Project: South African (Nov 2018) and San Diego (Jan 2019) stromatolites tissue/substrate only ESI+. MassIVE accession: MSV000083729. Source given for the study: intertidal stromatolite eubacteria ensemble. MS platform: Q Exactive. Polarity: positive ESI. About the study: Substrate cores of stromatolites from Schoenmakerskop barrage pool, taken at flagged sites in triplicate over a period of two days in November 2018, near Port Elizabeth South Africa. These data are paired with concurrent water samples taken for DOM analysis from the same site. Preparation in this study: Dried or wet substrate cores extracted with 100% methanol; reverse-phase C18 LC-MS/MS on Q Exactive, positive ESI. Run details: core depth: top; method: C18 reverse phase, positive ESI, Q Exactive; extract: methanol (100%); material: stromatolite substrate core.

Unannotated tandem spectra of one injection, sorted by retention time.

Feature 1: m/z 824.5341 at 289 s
824.5328 562
697.4350 896
679.4260 252
661.4097 53
635.4385 58
596.3868 999
578.3781 232
560.3657 89
550.3806 244
483.3026 315
465.2933 81
464.3075 136
440.2347 66
423.2838 105
405.2720 369
327.1520 86
241.1067 58
155.0700 262

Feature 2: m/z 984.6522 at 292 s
965.2465 24
917.7576 24
711.4007 22
646.3616 21
500.2444 26
494.3446 911
415.2621 22
407.2762 999
391.2820 181
377.3222 21
350.1295 21
300.6790 22
280.9431 25
253.2316 20

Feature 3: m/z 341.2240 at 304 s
324.1957 45
269.1732 22
268.1330 175
256.1330 134
250.1229 31
198.1275 999
181.1194 88
165.0882 235
143.0728 72
130.0650 403

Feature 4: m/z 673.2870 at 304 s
673.2833 30
650.2700 22
631.2758 999
616.2512 39
603.2847 54
599.2482 80
571.2572 100
544.2305 56
543.2601 278
529.2018 28
515.2646 45
298.1682 34
297.1598 72
285.1579 25
282.1361 56

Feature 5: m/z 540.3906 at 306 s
453.3168 125
437.3218 81
331.2836 91
313.2732 999
305.2466 238
257.2477 80
239.2377 267
236.1495 235
135.0803 201
132.1017 136
123.1165 90
109.1010 104
104.1068 710
97.1011 98
95.0856 213
85.1012 102
83.0855 109
81.0700 133

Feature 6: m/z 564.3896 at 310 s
564.3891 746
132.1018 193
104.1069 999
86.0964 38

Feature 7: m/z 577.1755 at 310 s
577.1749 540
549.1806 603
546.1586 174
545.1470 74
534.2383 47
534.1570 999
533.1494 68
518.1597 125
517.1528 68
490.1663 135
489.1597 44
347.9999 23
313.2050 40
302.9847 27
293.0544 35
275.0416 23
158.9964 30
91.8649 28

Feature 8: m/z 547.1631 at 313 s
547.1623 999
519.1689 777
518.1588 102
491.1755 410
490.1687 66
466.0983 49
444.3159 204
398.1414 97
397.1333 121
391.8651 58
347.9333 53
230.9692 49
153.8497 49

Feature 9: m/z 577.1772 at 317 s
577.1757 610
549.1805 598
546.1560 201
545.1487 86
534.1575 999
533.1494 52
531.2848 120
518.1619 99
517.1556 78
490.1684 97
355.2156 67
331.2163 59
313.2052 133
293.0541 119
275.0448 60
199.0280 64
177.0074 71
158.9965 117

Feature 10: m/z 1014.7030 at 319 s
781.1953 21
777.4811 20
522.3759 999
435.3077 985
419.3131 191
215.9636 20
194.0191 20

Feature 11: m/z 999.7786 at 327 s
960.2685 22
762.2777 23
500.3944 999
482.3836 307
438.3918 22
236.1491 548
236.1254 28
144.1022 47
135.0673 20

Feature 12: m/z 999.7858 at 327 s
500.3946 999
482.3849 179
351.2179 59
265.3289 56
236.1500 330
160.1830 55

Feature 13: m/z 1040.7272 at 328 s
696.3004 22
522.3758 949
463.3037 26
435.3075 999
419.3129 176
286.3044 21

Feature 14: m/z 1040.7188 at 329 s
877.6161 50
548.6306 42
522.3759 914
435.3077 999
419.3122 171
294.0822 28
229.8610 29
80.0609 26

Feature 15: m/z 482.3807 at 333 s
482.3820 369
395.3131 999
379.3185 304

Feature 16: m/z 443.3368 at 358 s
425.3430 30
325.2342 179
297.2032 268
181.1196 699
167.1040 21
165.0883 999

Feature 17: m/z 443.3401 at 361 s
425.3400 40
407.3286 40
389.6982 31
381.3135 40
325.2324 165
297.2022 250
181.1196 746
179.1033 32
173.0965 31
167.1048 32
165.0883 999
137.1331 34
120.0635 27
108.1374 26
99.8779 26
97.0648 43
95.0857 39
81.0701 43

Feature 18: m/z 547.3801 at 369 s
385.2550 110
379.3936 53
325.1994 20
297.2032 38
281.1721 318
237.1451 96
221.1151 42
209.1507 30
193.1195 456
177.0883 999
111.1170 37
109.1012 39
97.1011 70
95.0856 43
83.0854 33

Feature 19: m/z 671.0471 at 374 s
671.0462 999
643.0483 102
615.0501 60
548.8892 54
544.1389 56
543.1326 46
516.1461 68
515.1411 121
495.1591 60
488.1531 67
487.1437 97
471.1477 51
459.1513 67
443.6721 44
107.9827 38
100.8980 37
78.0307 39

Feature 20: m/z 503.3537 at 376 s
413.2854 76
385.2549 60
325.2001 27
309.2021 106
297.2046 24
281.1722 228
221.1151 21
193.1195 390
179.1031 32
177.0882 999

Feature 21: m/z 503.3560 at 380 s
467.3344 21
413.2877 73
385.2560 73
325.1990 35
309.2039 110
281.1721 247
237.1467 32
209.1517 26
193.1197 431
191.1041 24
177.0884 999

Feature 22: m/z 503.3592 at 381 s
467.3339 144
413.2867 104
385.2560 82
353.2301 34
325.1988 41
309.2033 123
281.1722 243
237.1456 25
221.1147 23
209.1504 21
193.1196 395
177.0883 999

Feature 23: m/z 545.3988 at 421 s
386.9903 39
383.2759 171
355.2447 232
354.4309 29
325.2339 240
295.1873 83
267.1924 126
253.1771 308
251.1616 662
239.1615 155
223.1305 384
195.1351 55
193.1189 141
181.1197 807
179.1039 738
177.0881 371
165.0884 999
163.0727 492

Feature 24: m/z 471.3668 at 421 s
343.2432 29
325.2342 465
223.1298 21
181.1194 853
179.1043 35
177.0884 40
167.1041 36
165.0883 999

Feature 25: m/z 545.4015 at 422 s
383.2739 221
355.2438 238
325.2332 226
295.1879 166
267.1928 212
253.1767 346
251.1613 839
239.1619 204
223.1301 441
195.1351 92
193.1195 159
181.1195 850
179.1037 973
177.0883 408
165.0882 999
163.0725 639
132.1457 35
76.9585 34

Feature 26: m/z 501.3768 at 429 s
383.2766 390
355.2447 196
325.2343 262
323.2186 53
295.1876 165
267.1923 178
253.1770 191
251.1614 999
239.1615 85
236.1508 54
223.1300 439
195.1348 81
193.1195 134
181.1198 391
179.1037 888
177.0880 592
165.0884 750
163.0726 786

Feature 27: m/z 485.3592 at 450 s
485.3600 999
406.1456 30
349.4204 29
307.2881 25
237.2013 28
193.1194 106
177.0883 175
128.1313 24
122.0134 22
87.8958 24

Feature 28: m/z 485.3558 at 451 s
485.3605 999
328.2871 27
314.6571 23
309.2027 75
281.1733 30
271.8393 26
209.1509 32
193.1198 250
177.0882 392
172.0765 28
96.0566 22

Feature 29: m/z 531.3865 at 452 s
441.3195 46
413.2872 145
353.2299 30
309.2033 208
281.1722 170
237.1463 28
221.1144 23
209.1507 31
207.1349 20
193.1196 529
177.0883 999

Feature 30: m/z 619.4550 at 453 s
619.4535 999
349.2330 45
319.9373 23
293.2098 49
221.8742 20
161.0960 180
135.0443 250

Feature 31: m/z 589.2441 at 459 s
589.2440 999
545.2510 95
529.2236 77
513.2258 165
486.2405 35
485.2346 106
483.2179 55
457.2384 98

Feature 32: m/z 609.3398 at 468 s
609.3392 999
591.3328 272
565.3192 229
563.3352 45
560.4403 24
547.9122 25
537.3179 29
502.2433 21
489.2638 29
463.2472 44
437.9663 22
424.9771 24
404.1568 21
400.7704 24
219.9398 21
148.0436 22
145.1784 20
82.0336 21

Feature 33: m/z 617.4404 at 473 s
617.4386 999
454.7484 37
441.4669 30
347.2159 59
330.2604 32
291.1934 126
267.1920 79
251.1607 141
223.1302 32
195.1349 43
179.1046 143
177.0878 89
131.1453 35
75.1097 28

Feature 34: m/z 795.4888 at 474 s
795.4854 999
539.2479 121
321.1664 597
243.9743 48
166.8278 50
150.8336 62
83.0490 52
76.0616 48

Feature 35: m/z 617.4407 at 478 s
617.4386 999
576.3286 14
535.3986 13
353.8416 12
347.2190 26
311.2201 14
291.1932 92
267.1926 45
251.1613 139
239.1620 30
223.1301 51
195.1354 23
193.1201 28
179.1037 127
177.0892 55
163.0726 57
114.0451 11

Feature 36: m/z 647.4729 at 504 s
413.2863 156
325.2349 48
309.2031 217
297.2033 59
281.1715 183
265.1784 31
246.7909 23
237.1459 107
209.1507 65
193.1197 909
179.1035 30
177.0882 999

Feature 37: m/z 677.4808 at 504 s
649.0764 27
511.8340 26
423.7014 27
413.2878 26
405.3500 23
369.2599 48
368.3409 24
341.2284 28
309.2018 113
297.2019 51
281.1717 165
265.1767 77
237.1463 234
223.9519 22
209.1511 43
193.1196 861
177.0883 999
135.9102 23

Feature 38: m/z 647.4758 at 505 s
529.9135 70
413.2881 128
389.2016 72
322.6962 65
309.2033 250
307.2472 62
281.1716 245
270.7497 75
237.1458 153
207.9236 66
193.1197 999
190.8591 61
177.0883 971
93.0253 59
82.8717 53

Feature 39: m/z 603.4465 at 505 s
441.3182 57
413.2865 81
353.2341 23
309.2029 188
306.1523 20
297.2029 30
281.1725 154
265.1767 30
237.1456 58
209.1519 33
193.1195 672
179.1042 27
177.0882 999
161.9243 20

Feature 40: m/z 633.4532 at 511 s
555.8312 34
441.3181 30
413.2864 54
369.2621 43
353.2302 30
337.2357 25
309.2041 206
297.2036 38
281.1719 129
265.1772 87
237.1465 188
221.1154 31
209.1508 59
193.1194 533
177.0882 999
82.0736 23

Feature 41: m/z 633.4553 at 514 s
441.3188 43
413.2856 33
369.2606 54
353.2288 27
337.2347 37
309.2028 225
281.1713 169
265.1763 90
237.1460 190
209.1508 61
193.1194 606
177.0882 999

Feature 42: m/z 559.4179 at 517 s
556.7870 26
550.8456 28
548.7253 23
469.3410 30
464.6828 26
441.3198 114
413.2863 64
353.2329 26
337.2338 50
313.2756 24
309.2032 177
281.1725 105
237.1464 30
209.1508 25
193.1193 534
177.0882 999
168.8904 22

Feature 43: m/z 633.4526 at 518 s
441.3176 56
413.2872 40
397.2917 24
369.2609 72
353.2267 25
337.2331 46
325.2355 24
309.2031 260
297.2037 56
281.1716 175
265.1768 128
237.1454 194
209.1503 56
193.1195 723
177.0883 999

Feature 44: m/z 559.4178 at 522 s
469.3505 37
441.3186 135
413.2866 89
353.2296 20
337.2335 65
309.2031 227
281.1718 123
237.1460 31
209.1504 38
193.1195 599
191.1037 21
177.0882 999

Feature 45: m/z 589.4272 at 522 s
441.3200 97
413.2867 34
381.2623 26
369.2597 38
353.2287 32
337.2346 53
309.2034 196
281.1717 126
265.1773 97
237.1457 121
209.1507 46
207.1335 21
193.1194 474
177.0882 999

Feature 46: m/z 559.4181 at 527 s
469.3484 36
441.3181 166
413.2874 117
381.2602 24
353.2280 24
337.2345 102
325.2344 28
309.2032 262
281.1720 131
237.1461 36
209.1506 45
193.1196 752
191.1044 22
179.1035 30
177.0883 999

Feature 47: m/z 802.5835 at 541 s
802.5830 184
715.5121 999
699.5215 72
681.5413 114
656.3629 56
561.4102 81
374.2831 46
347.2197 430
211.1411 47
174.9070 44
140.0680 115
131.0082 48
102.0022 43

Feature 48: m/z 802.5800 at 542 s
802.5820 162
715.5106 999
699.5201 43
681.5381 59
561.4104 67
514.7401 37
459.2734 45
392.0581 33
378.1302 37
347.2184 294
312.0843 39
184.0733 44
140.0682 72
113.0593 38

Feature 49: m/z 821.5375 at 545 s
821.5405 999
518.5946 53
497.3087 143
347.2186 307
229.9059 48
192.0757 46
104.1070 180
94.9376 48
76.9598 42

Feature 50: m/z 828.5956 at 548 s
828.5928 151
769.5226 43
741.5267 999
725.5247 97
587.4256 76
459.2740 39
347.2195 429
113.0597 45
85.0286 36

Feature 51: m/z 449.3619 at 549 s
449.3577 511
431.3516 630
413.3405 168
403.3571 999
389.3412 116
301.2899 115
163.0753 229
125.0597 313
113.0597 123
111.1168 110
109.1011 119
105.0698 114
99.0441 244
97.1014 96
95.0857 170
85.1012 135
83.0856 122
81.0701 130

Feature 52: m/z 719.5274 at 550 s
325.2335 46
309.2018 108
297.2034 41
281.1722 57
265.1764 22
237.1466 114
209.1502 103
193.1195 999
184.0728 21
179.1039 27
177.0882 883
131.1069 23

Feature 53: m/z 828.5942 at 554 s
828.5905 144
769.5305 50
741.5262 999
727.4158 43
587.4225 66
459.2720 104
347.8106 42
347.2187 228
203.0763 50

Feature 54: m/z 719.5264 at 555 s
325.2344 78
309.2035 186
297.2038 51
281.1712 73
267.1559 24
237.1456 151
209.1509 105
193.1195 999
177.0882 681
131.1072 26
115.0868 32
91.8646 23
89.0324 21

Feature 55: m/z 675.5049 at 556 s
474.9791 24
441.3202 31
433.4147 25
407.6932 23
325.2345 72
309.2029 206
297.2043 40
281.1719 92
265.1786 27
247.0877 26
237.1464 96
232.9079 38
221.1142 27
209.1515 79
207.1360 33
193.1194 928
177.0883 999
164.9203 81

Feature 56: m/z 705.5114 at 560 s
623.2054 27
504.9582 25
369.2652 27
325.2352 67
324.3428 26
309.2028 186
297.2019 37
281.1723 90
265.1768 117
253.1770 39
237.1458 248
209.1510 85
207.1351 27
193.1194 856
177.0881 999
166.1939 23

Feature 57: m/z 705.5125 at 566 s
456.9628 20
441.3166 38
397.2895 24
369.2607 51
337.2359 28
325.2338 73
309.2037 211
297.2027 34
281.2076 32
281.1718 56
265.1769 170
253.1769 42
237.1455 206
209.1502 94
207.1349 20
193.1195 999
177.0882 953
100.1120 24

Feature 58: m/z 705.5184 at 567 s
688.4797 36
441.3192 58
440.8316 35
369.2643 58
337.2343 68
325.2328 47
309.2030 257
297.2036 40
281.2076 42
281.1715 51
265.1760 164
237.1455 186
209.1510 107
193.1195 999
177.0882 912
144.1021 58
100.1121 42

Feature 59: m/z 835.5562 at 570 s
835.5549 999
817.5469 308
722.1157 69
561.3061 93
525.0007 60
497.3078 191
376.7706 69
343.2258 100
342.7488 67
260.2142 57
144.9936 66
129.0012 54

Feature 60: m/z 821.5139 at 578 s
821.5142 999
659.5241 91
543.2978 122
519.2947 351
391.0365 59
310.9597 74
237.8199 61
108.9487 55
81.0700 60
